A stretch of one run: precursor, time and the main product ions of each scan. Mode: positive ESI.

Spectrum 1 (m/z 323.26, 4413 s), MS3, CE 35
93.0815	0.104
116.8386	0.101
182.9960	0.120
208.8024	0.130
211.2366	0.179
247.3153	0.228
281.4681	0.133
287.3171	0.279
295.1728	0.112
305.2197	1.000

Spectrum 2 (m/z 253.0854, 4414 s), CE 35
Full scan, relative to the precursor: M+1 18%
128.9936	0.098
151.0407	1.000
152.0182	0.040
166.1702	0.033
183.2021	0.044
185.0909	0.022
197.1546	0.042
224.9241	0.118
225.9393	0.081
237.9563	0.153

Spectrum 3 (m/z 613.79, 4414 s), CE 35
213.2279	0.740
418.1585	0.480
445.1962	0.596
509.6956	0.330
559.9741	0.367
579.6762	0.435
590.0612	0.463
594.7478	1.000
595.3867	0.616
596.5033	0.436

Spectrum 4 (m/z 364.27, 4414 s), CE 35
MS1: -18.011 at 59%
125.0102	0.114
194.0282	0.092
305.2868	0.593
318.1801	0.140
320.8831	0.161
328.1094	0.098
328.8508	0.262
346.2554	0.794
347.2206	1.000
355.9880	0.081

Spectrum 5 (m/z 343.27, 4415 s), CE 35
294.2867	0.020
307.3329	0.027
325.2706	1.000

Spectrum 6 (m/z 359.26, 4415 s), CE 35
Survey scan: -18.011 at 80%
236.0874	0.031
247.2390	0.080
251.3002	0.210
310.1379	0.040
313.1500	0.036
315.3355	0.062
317.7311	0.030
323.2095	0.077
340.3579	0.050
341.3462	1.000

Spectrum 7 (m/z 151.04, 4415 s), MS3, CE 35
95.0876	0.578
122.9120	1.000

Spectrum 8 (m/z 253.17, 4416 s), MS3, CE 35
253.1816	1.000

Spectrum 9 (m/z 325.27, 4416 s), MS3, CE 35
119.1216	0.105
169.0896	0.131
171.1581	0.101
183.0509	0.143
184.9414	0.114
207.0194	0.100
219.2813	0.130
247.1465	0.349
251.3719	0.108
307.3180	1.000

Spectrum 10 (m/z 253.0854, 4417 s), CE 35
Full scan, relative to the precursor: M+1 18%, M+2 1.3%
94.9626	0.053
128.9886	0.150
151.0349	1.000
151.9151	0.098
155.0112	0.071
197.1404	0.089
225.2836	0.075
226.1967	0.076
238.0295	0.279
253.0879	0.830

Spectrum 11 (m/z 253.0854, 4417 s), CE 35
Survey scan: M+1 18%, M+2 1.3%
129.0395	0.077
150.9469	1.000
152.0584	0.144
169.0394	0.031
179.0593	0.033
185.0358	0.029
225.0011	0.073
226.0746	0.049
238.1256	0.184
239.1162	0.057

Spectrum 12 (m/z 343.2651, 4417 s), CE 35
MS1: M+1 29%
307.2117	0.028
325.3358	1.000

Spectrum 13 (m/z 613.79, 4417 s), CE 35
367.2534	0.387
441.1351	0.414
483.2703	0.407
524.7441	0.567
556.2038	0.575
575.6101	0.362
577.3027	0.393
578.1780	0.287
595.3918	0.252
596.3080	1.000

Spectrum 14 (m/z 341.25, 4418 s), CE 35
284.8552	0.023
305.2791	0.024
323.3762	1.000

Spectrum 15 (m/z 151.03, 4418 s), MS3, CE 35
106.9646	1.000
133.0678	0.587

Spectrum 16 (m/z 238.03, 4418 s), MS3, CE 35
55.1792	0.205
210.0199	1.000

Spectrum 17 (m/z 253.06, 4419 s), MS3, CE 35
102.7740	0.040
122.8202	0.114
150.9908	1.000
166.0635	0.035
185.0521	0.047
193.8940	0.047
238.0267	0.155
239.3731	0.089
251.1649	0.030
253.0621	0.527

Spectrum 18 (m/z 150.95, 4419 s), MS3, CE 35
76.7946	0.406
106.8784	0.430
123.1641	1.000
142.9231	0.491

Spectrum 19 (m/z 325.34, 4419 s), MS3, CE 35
109.0351	0.094
149.1042	0.076
169.2468	0.119
211.0154	0.157
213.2319	0.069
225.1813	0.128
247.2477	0.333
279.1395	0.074
283.4508	0.099
307.3086	1.000

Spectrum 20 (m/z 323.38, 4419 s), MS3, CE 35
155.1852	0.286
169.1358	0.364
183.2034	0.441
214.9063	0.212
245.5328	0.280
247.2305	0.221
277.5709	0.218
287.4928	0.371
295.1255	0.304
305.1438	1.000

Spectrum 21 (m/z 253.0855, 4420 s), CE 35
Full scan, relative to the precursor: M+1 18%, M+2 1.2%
129.0490	0.124
151.0114	1.000
152.0622	0.064
168.8931	0.063
184.9316	0.032
210.1445	0.025
225.1684	0.249
238.1021	0.273
239.2734	0.049

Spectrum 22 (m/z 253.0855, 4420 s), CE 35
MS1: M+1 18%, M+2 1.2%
128.9604	0.095
150.9628	1.000
152.0003	0.172
179.0633	0.041
185.1715	0.044
197.1501	0.045
225.1181	0.091
238.1392	0.257
239.1942	0.035

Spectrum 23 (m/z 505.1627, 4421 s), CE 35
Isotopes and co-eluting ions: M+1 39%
253.2111	1.000
419.3943	0.076
430.7143	0.047
431.3542	0.050
439.4612	0.060
447.2804	0.082
452.8060	0.169
455.2103	0.038
482.6784	0.044
486.5123	0.066

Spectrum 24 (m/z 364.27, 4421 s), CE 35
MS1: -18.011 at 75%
167.1124	0.081
203.0003	0.124
305.1468	1.000
318.1038	0.077
328.8663	0.262
335.3936	0.151
340.2381	0.079
343.3794	0.194
345.9953	0.702
347.1674	0.741

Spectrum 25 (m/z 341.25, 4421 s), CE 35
209.1129	0.021
247.2263	0.042
323.3563	1.000

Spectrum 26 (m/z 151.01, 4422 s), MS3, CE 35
123.0656	1.000

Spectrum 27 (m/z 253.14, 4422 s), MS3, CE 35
152.0813	1.000
238.0411	0.828

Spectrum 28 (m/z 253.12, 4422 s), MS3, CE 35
107.0696	0.042
129.0846	0.057
151.0257	1.000
164.9121	0.036
166.3557	0.032
185.2762	0.032
208.7563	0.053
210.0948	0.038
225.0538	0.064
238.1410	0.124

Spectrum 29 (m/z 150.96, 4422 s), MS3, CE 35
66.9321	0.236
106.8689	0.762
122.9720	1.000

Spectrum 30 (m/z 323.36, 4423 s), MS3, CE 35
121.1094	0.107
171.0606	0.104
183.0940	0.182
187.0137	0.106
197.0438	0.115
208.9644	0.107
245.2442	0.142
247.4158	0.125
255.3185	0.110
305.1873	1.000

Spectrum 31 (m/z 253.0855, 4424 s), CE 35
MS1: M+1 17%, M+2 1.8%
129.0929	0.054
151.0615	1.000
151.9759	0.329
152.8975	0.054
169.0134	0.058
197.2021	0.047
225.0797	0.048
226.0345	0.060
237.8874	0.161
239.0506	0.065

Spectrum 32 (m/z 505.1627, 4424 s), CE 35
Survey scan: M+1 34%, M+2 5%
223.1681	0.066
226.9681	0.077
253.1118	1.000
349.1483	0.063
371.2789	0.072
385.1221	0.079
389.1657	0.089
391.7419	0.072
438.1223	0.161
486.8433	0.730

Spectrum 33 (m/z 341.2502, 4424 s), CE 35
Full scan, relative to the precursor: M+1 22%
294.1388	0.020
301.2648	0.022
307.2908	0.025
325.2535	1.000

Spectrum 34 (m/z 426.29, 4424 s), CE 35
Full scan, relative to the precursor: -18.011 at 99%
151.1943	0.116
281.0187	0.250
338.3734	0.089
363.2418	0.089
366.4113	0.500
382.2088	0.085
390.1676	0.128
393.1112	0.175
408.2683	1.000
409.3418	0.112

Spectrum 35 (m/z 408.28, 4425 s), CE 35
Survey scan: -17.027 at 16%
225.1789	0.311
227.0527	0.271
265.2069	0.332
269.2257	0.598
337.1805	0.321
341.3767	0.303
351.9373	0.355
355.2888	1.000
359.1701	0.682
398.6871	0.564

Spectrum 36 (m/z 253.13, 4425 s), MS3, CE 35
141.9088	0.037
150.9898	1.000
165.2007	0.162
168.8836	0.167
170.0820	0.094
184.8169	0.114
194.3282	0.070
197.1885	0.156
225.0973	0.180
238.2142	0.299

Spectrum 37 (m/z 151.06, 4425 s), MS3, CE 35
106.9418	1.000
122.9751	0.271
124.8627	0.423

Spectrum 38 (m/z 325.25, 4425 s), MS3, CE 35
123.1061	0.116
170.8415	0.132
196.9062	0.177
211.2683	0.142
225.1354	0.146
242.9883	0.099
247.2844	0.291
255.1223	0.075
289.1382	0.081
307.2659	1.000

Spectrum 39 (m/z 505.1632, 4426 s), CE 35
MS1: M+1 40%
192.1723	0.071
253.2716	1.000
347.1803	0.130
455.1471	0.076
459.2809	0.075
469.0044	0.161
481.6537	0.085
486.1495	0.122
487.1366	0.235
488.1514	0.137

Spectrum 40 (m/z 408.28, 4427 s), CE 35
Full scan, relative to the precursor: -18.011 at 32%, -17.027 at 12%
238.7940	0.136
327.9480	0.126
355.2484	0.179
359.1751	0.220
366.7142	0.196
372.8089	0.154
376.9619	0.118
390.3401	1.000
391.2238	0.231
399.4307	0.196

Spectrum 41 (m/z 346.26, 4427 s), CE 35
193.0164	0.112
197.0612	0.118
223.0961	0.107
274.9164	0.307
293.3485	0.290
301.2392	0.124
310.3833	0.320
314.9786	0.114
328.3637	1.000
329.2831	0.149

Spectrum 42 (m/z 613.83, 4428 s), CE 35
390.0704	0.393
411.2395	0.848
486.5648	0.737
495.5435	0.564
539.8958	0.442
550.1500	0.412
591.3361	0.578
595.2836	0.785
602.0106	0.434
605.3287	1.000

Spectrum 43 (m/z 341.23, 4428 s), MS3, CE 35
102.9204	0.047
129.0775	0.049
159.1477	0.058
172.8900	0.060
233.2292	0.157
247.2755	0.041
251.2430	0.150
321.1804	0.134
323.3135	1.000
323.9670	0.104

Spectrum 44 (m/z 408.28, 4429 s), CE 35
147.1073	0.078
154.0555	0.146
283.2834	0.153
289.2181	0.105
318.9427	0.080
341.2773	0.283
355.2512	0.314
359.7219	0.132
390.3525	1.000
391.2610	0.143

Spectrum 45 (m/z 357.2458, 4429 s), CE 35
121.0802	0.035
192.9517	0.024
251.2965	0.177
265.2259	0.037
265.8691	0.024
315.1310	0.023
323.2999	0.093
341.3259	1.000

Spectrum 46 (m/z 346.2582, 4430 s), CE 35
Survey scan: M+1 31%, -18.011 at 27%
193.1930	0.185
235.1049	0.318
241.2514	0.381
257.3064	0.176
275.2107	1.000
293.2477	0.765
310.1076	0.218
315.1526	0.146
328.2843	0.721
329.0952	0.536

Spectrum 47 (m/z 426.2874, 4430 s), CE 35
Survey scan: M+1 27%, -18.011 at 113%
281.1987	0.180
292.0460	0.136
341.3985	0.136
380.0362	0.110
385.2320	0.255
390.0995	0.139
407.4308	0.204
408.2521	1.000
409.2857	0.364
411.4262	0.116

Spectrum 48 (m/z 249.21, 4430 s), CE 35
149.0851	0.068
158.9693	0.073
172.9104	1.000
175.0882	0.046
179.0208	0.038
188.9386	0.141
230.9847	0.087

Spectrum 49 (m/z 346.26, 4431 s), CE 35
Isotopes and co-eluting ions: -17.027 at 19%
223.2065	0.165
241.2288	0.127
251.1388	0.109
269.1470	0.121
275.3016	0.307
292.6786	0.165
293.3035	0.293
310.3146	0.527
328.2008	1.000
329.0151	0.322

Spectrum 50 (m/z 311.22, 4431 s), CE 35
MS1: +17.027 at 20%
167.1351	0.031
177.1245	0.023
210.9937	0.036
251.2587	0.030
253.0115	0.046
265.2689	0.035
266.1934	0.024
275.2145	0.100
293.2253	1.000
294.0978	0.036

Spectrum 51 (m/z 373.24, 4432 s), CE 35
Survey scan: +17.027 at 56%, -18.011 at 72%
225.1918	0.046
229.1449	0.100
245.1374	0.058
265.3153	0.084
279.2906	0.080
313.1575	0.047
317.1447	0.044
323.8425	0.043
327.1556	0.086
355.2861	1.000

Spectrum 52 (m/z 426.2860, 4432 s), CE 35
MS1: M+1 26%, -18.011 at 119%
133.0209	0.118
303.0807	0.124
308.1638	0.068
320.8860	0.092
344.0268	0.101
380.2364	0.088
394.1948	0.119
395.0580	0.081
403.9117	0.218
408.1546	1.000

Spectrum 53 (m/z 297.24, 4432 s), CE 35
140.8543	0.025
152.9802	0.032
197.1529	0.136
211.1731	0.028
237.1769	0.033
239.1751	0.118
251.0714	0.034
261.2479	0.080
265.1909	0.039
279.2220	1.000

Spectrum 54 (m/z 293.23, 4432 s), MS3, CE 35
73.0995	0.519
163.1419	0.254
165.2149	0.175
166.9744	0.268
193.3250	0.130
197.4196	0.315
235.0197	0.613
251.3428	0.352
275.0331	1.000
275.7017	0.286

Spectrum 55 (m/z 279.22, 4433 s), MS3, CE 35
94.9763	0.112
147.0273	0.093
168.8973	0.133
182.9988	0.147
221.2449	0.352
225.3911	0.099
233.2922	0.187
237.4242	0.107
242.9940	0.306
261.2557	1.000

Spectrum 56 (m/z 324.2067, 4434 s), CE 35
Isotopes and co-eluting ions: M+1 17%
212.1172	0.036
268.1120	1.000

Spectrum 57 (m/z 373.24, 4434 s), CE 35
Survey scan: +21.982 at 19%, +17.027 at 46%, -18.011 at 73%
279.2187	0.066
281.3459	0.174
283.2783	0.092
285.1353	0.087
319.7493	0.099
326.8422	0.102
329.3054	0.169
343.1615	0.082
355.1674	1.000
356.0800	0.138

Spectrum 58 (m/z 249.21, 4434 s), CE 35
133.0666	0.024
137.0339	0.043
172.8982	1.000
174.9681	0.037
204.0183	0.046
231.0064	0.024

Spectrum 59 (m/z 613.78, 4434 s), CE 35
298.1359	0.363
520.9770	0.354
533.6574	0.928
568.7580	0.384
571.0988	0.323
586.8577	0.407
595.0682	1.000
595.8508	0.416
598.6484	0.844
603.5328	0.445

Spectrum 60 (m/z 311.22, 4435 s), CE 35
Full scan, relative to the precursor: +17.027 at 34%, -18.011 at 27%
139.1096	0.025
201.0944	0.030
211.0149	0.028
212.8484	0.033
227.0512	0.028
239.1145	0.027
243.8457	0.029
253.2138	0.069
275.1049	0.134
293.2605	1.000

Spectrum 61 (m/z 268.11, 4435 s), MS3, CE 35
212.1302	1.000
252.1464	0.053

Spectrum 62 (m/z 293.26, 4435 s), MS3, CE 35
118.9950	0.056
123.0714	0.068
151.2387	0.077
201.1419	0.065
221.1476	0.110
233.2222	0.114
235.1408	0.178
247.1855	0.097
257.2732	0.079
275.2305	1.000

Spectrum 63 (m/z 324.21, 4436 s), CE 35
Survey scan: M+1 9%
212.1850	0.021
268.1647	1.000

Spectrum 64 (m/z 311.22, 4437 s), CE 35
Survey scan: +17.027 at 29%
135.1143	0.021
197.0790	0.021
236.7903	0.020
253.1607	0.073
265.1569	0.040
275.2515	0.120
293.2485	1.000

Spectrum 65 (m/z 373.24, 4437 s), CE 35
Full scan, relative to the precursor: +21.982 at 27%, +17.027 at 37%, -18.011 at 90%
215.0651	0.054
239.2972	0.096
253.2834	0.059
265.2681	0.063
279.0295	0.200
281.1426	0.117
327.2961	0.146
337.4058	0.152
354.7140	0.118
355.3630	1.000

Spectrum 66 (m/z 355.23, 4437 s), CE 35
225.1647	0.050
243.0903	0.022
255.2676	0.022
261.1242	0.027
313.7606	0.293
319.2748	0.033
327.1656	0.026
337.2273	1.000

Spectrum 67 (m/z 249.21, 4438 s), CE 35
100.9182	0.035
116.8464	0.034
132.9214	0.020
172.8858	1.000
174.9296	0.080
186.8305	0.025
230.9713	0.165

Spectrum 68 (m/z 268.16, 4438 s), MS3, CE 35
212.0501	1.000
252.0735	0.070

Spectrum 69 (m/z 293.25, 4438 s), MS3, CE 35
112.9186	0.079
161.1079	0.086
183.1013	0.066
197.0760	0.072
209.2366	0.114
235.0742	0.524
249.3640	0.095
257.1328	0.093
265.4409	0.130
275.3201	1.000

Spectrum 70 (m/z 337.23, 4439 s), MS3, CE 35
130.8774	0.156
132.9782	0.148
144.9859	0.164
177.2198	0.133
197.1702	0.206
209.1471	0.178
243.0802	0.612
295.4830	0.170
309.1086	0.327
319.3099	1.000

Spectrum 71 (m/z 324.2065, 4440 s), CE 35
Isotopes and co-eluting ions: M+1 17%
212.1202	0.038
268.1601	1.000

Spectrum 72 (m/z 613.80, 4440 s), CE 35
250.2119	0.492
262.9112	1.000
358.0654	0.581
518.1349	0.731
522.2564	0.650
535.2657	0.627
558.5998	0.554
569.5804	0.539
571.6360	0.497
596.1422	0.611

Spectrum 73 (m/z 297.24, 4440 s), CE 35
166.9753	0.034
197.0132	0.067
209.2208	0.027
219.1520	0.038
237.0408	0.032
239.1653	0.047
243.2296	0.026
261.2460	0.082
279.2266	1.000
287.7697	0.028

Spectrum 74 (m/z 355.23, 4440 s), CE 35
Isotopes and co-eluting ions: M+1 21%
225.2647	0.043
261.2759	0.065
309.0387	0.028
313.8624	0.302
327.2114	0.022
337.2938	1.000

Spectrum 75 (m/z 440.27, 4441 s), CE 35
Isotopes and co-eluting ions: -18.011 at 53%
185.1432	0.305
356.7184	0.270
366.2253	0.289
385.2461	0.234
393.1951	0.634
394.6697	0.661
404.8716	0.602
421.6519	0.515
422.4027	1.000
423.5001	0.410

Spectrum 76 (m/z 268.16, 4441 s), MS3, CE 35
212.0373	1.000
252.2304	0.066

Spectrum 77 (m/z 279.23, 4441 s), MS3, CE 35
140.8728	0.124
163.2522	0.249
172.8574	0.171
183.0817	0.382
197.0758	0.142
221.1130	0.369
233.1839	0.210
235.3728	0.370
243.1727	0.321
261.3960	1.000

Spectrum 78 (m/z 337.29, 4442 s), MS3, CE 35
131.2143	0.149
195.1000	0.284
212.9987	0.148
225.2456	0.203
229.2290	0.195
243.3515	0.748
261.2959	0.426
301.5897	0.175
309.3452	0.206
319.1478	1.000

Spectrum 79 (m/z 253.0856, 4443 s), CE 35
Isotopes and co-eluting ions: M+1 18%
129.1186	0.149
150.9914	1.000
152.0418	0.158
179.1917	0.052
185.1779	0.083
197.1625	0.082
223.8379	0.045
225.1726	0.071
235.1476	0.197
238.1187	0.244

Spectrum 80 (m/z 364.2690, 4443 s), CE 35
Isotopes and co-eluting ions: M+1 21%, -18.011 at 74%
141.1561	0.092
277.1774	0.194
300.6788	0.082
305.0980	1.000
328.6885	0.181
329.3311	0.084
345.6619	0.168
346.3169	0.680
347.2409	0.725
350.2231	0.090

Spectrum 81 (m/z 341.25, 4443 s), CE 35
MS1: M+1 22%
134.9438	0.027
172.8916	0.021
193.1238	0.025
210.9555	0.030
216.9623	0.026
245.3108	0.034
247.2101	0.046
259.1495	0.026
323.3013	1.000

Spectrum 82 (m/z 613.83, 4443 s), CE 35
346.1653	0.281
399.2733	0.230
415.2388	0.246
433.9822	0.308
513.2227	0.210
541.1320	0.285
569.8475	0.247
583.0908	1.000
595.8835	0.774
596.7419	0.566

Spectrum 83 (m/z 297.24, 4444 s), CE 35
139.0922	0.034
196.9023	0.051
221.0881	0.031
225.1905	0.046
237.2176	0.049
239.1602	0.136
253.1991	0.029
261.0605	0.095
279.2358	1.000
288.0072	0.028

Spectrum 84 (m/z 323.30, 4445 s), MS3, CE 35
135.0215	0.323
149.1075	0.191
165.2152	0.136
169.0506	0.220
183.0652	0.320
197.1432	0.151
223.3803	0.159
247.4642	0.202
287.4205	0.161
305.1632	1.000

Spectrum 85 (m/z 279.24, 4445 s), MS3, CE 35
126.8933	0.142
137.0942	0.154
144.8778	0.188
168.9345	0.207
183.1849	0.218
203.2631	0.116
221.1265	0.572
237.1914	0.189
243.3411	0.412
261.2744	1.000

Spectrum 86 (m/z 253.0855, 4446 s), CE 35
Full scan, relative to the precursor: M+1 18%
122.8997	0.052
128.9510	0.082
150.9782	1.000
152.0819	0.093
196.9101	0.090
217.1953	0.046
225.0918	0.128
226.0973	0.096
235.2395	0.224
238.0276	0.199

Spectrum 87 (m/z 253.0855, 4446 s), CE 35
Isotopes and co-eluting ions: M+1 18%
129.0898	0.063
151.0619	1.000
151.9229	0.294
179.1124	0.051
225.0353	0.058
226.2158	0.149
235.1837	0.078
236.2499	0.089
238.1441	0.116
239.1738	0.174

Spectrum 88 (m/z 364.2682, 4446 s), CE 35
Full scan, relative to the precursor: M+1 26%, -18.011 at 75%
141.0843	0.096
153.1305	0.144
203.1320	0.151
305.1376	0.585
315.2099	0.220
318.3157	0.144
322.7737	0.082
329.2162	0.094
346.1670	1.000
347.1715	0.605

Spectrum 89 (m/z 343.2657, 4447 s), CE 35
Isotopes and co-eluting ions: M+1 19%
307.3436	0.037
325.3373	1.000

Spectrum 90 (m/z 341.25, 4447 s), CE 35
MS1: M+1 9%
149.0648	0.079
202.1531	0.067
217.2605	0.051
247.0703	0.076
281.1793	0.050
293.3206	0.042
295.2571	0.076
305.1920	0.074
307.0240	0.039
323.3170	1.000

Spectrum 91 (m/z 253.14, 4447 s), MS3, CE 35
150.8137	1.000

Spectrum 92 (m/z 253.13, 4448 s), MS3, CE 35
150.9431	1.000
152.0871	0.064
175.1304	0.101
230.7172	0.160
238.0781	0.373

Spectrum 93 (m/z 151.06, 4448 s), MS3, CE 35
94.7750	1.000

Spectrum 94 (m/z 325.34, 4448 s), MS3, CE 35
122.8169	0.085
169.1885	0.097
197.1906	0.131
211.0391	0.128
225.2740	0.069
229.1163	0.061
243.0496	0.088
247.2975	0.522
249.2424	0.062
307.2365	1.000

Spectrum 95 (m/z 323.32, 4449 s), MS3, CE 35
149.0860	0.217
168.9418	0.146
183.2163	0.176
197.0798	0.190
239.2211	0.156
245.2486	0.182
247.2419	0.327
265.3257	0.181
267.2725	0.135
305.2550	1.000

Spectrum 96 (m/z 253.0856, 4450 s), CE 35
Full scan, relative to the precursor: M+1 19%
128.9648	0.144
150.9790	1.000
152.1356	0.143
197.0809	0.055
217.2100	0.032
225.0988	0.163
226.1692	0.056
235.1669	0.159
238.0547	0.168
239.1260	0.054

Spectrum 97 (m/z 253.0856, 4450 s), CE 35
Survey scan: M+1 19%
129.0134	0.078
151.0011	1.000
152.0403	0.139
167.1272	0.055
197.1042	0.057
225.1861	0.091
226.1209	0.043
236.1989	0.061
238.1130	0.146
239.0700	0.083

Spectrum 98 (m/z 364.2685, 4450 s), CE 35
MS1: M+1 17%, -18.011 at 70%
120.9116	0.130
161.0182	0.287
181.1339	0.117
187.1076	0.162
223.0137	0.371
250.2576	0.156
277.2906	0.335
305.1441	0.958
346.2489	0.462
347.2839	1.000

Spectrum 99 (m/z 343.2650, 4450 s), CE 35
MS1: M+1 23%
294.3419	0.020
307.3250	0.035
325.2535	1.000

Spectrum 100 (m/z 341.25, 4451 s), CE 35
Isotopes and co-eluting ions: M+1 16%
147.1113	0.024
160.9908	0.022
247.2223	0.042
295.1794	0.025
299.2787	0.032
305.1688	0.034
323.2551	1.000

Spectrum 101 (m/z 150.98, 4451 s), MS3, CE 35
94.9893	1.000

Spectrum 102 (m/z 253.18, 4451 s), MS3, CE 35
239.0938	1.000

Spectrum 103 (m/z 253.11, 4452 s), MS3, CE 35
140.9841	0.045
151.0249	1.000
179.0944	0.048
184.7458	0.215
197.4843	0.065
238.2158	0.257

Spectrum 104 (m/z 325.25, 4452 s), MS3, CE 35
123.0391	0.074
143.0788	0.077
157.0198	0.073
171.0524	0.108
180.7650	0.092
195.0331	0.079
209.1795	0.077
210.9713	0.099
247.3429	0.521
307.2272	1.000

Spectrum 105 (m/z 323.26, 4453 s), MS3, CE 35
109.0955	0.406
149.1675	0.311
168.9999	0.287
183.1023	0.249
197.1214	0.379
205.0678	0.261
247.2509	0.529
267.1957	0.226
269.2970	0.223
305.2729	1.000

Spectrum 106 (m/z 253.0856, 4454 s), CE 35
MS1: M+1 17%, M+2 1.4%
129.0475	0.017
151.0493	0.205
152.0533	0.103
194.9539	0.030
211.1106	0.014
225.1078	0.014
235.1973	0.016
238.1189	0.038
239.0543	0.016
253.0843	1.000

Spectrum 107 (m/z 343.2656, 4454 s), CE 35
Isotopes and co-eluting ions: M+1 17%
307.3598	0.026
325.3445	1.000

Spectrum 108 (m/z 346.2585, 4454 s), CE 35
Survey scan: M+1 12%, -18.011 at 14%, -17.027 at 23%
165.0192	0.215
234.9706	0.374
241.2938	0.166
275.2502	0.251
293.1604	0.303
297.2103	0.381
304.8945	0.162
315.2230	0.246
328.1128	1.000
329.0780	0.665

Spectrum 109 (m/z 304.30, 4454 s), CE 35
90.9196	0.069
212.2059	1.000
262.9438	0.029
286.3509	0.047
287.0317	0.023

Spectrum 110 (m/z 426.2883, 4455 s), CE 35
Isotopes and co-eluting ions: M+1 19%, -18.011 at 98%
179.1220	0.118
197.0162	0.175
300.1955	0.255
358.0105	0.152
375.2697	0.190
378.1361	0.222
382.0334	0.138
390.1431	0.118
392.0072	0.257
407.8035	1.000

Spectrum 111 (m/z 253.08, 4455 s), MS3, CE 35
80.0412	0.040
136.8135	0.386
151.0990	1.000
156.9286	0.169
166.6209	0.220
197.1349	0.081
225.4945	0.041
237.7851	0.240

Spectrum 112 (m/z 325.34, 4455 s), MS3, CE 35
108.9828	0.058
123.0077	0.085
129.0588	0.042
137.2099	0.049
157.1689	0.047
211.1127	0.112
225.3317	0.046
247.2582	0.486
304.9561	0.050
307.3096	1.000

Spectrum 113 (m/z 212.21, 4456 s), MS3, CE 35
57.0396	1.000
110.9981	0.227

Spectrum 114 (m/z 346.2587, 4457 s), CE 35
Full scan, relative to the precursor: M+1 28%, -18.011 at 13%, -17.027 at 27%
163.0710	0.146
235.2068	0.149
241.1212	0.174
275.0747	0.332
293.1095	0.224
308.9636	0.147
311.0092	0.399
327.6517	0.195
328.3008	1.000
329.1306	0.344

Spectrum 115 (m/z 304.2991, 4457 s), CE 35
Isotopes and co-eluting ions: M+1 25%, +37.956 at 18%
90.9328	0.033
170.9555	0.022
212.2339	1.000
222.2625	0.044
273.2125	0.023
286.7863	0.122

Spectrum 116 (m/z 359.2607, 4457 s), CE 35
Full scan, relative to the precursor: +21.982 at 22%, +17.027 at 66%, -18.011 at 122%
233.0188	0.024
247.2579	0.027
251.2309	0.216
265.2441	0.109
310.2058	0.022
313.1832	0.083
315.2784	0.056
323.1808	0.043
340.6538	0.077
341.3099	1.000

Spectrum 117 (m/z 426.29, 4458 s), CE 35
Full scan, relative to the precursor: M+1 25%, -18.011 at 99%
210.8256	0.128
240.2221	0.131
288.3524	0.090
311.2954	0.125
322.9001	0.098
344.7995	0.154
377.3120	0.122
380.1874	0.092
408.1643	1.000
409.3328	0.416

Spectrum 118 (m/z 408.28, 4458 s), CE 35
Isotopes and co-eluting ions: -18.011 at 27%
147.1301	0.102
158.9648	0.101
175.0187	0.080
222.2339	0.080
245.2311	0.068
348.2436	0.100
355.1941	0.332
362.3005	0.107
377.2669	0.152
390.4432	1.000

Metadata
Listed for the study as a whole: food metagenome, blank sample
Mass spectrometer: LTQ-FT (Thermo Fisher Scientific)
Sample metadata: organism: food metagenome; food: Yogurt
Data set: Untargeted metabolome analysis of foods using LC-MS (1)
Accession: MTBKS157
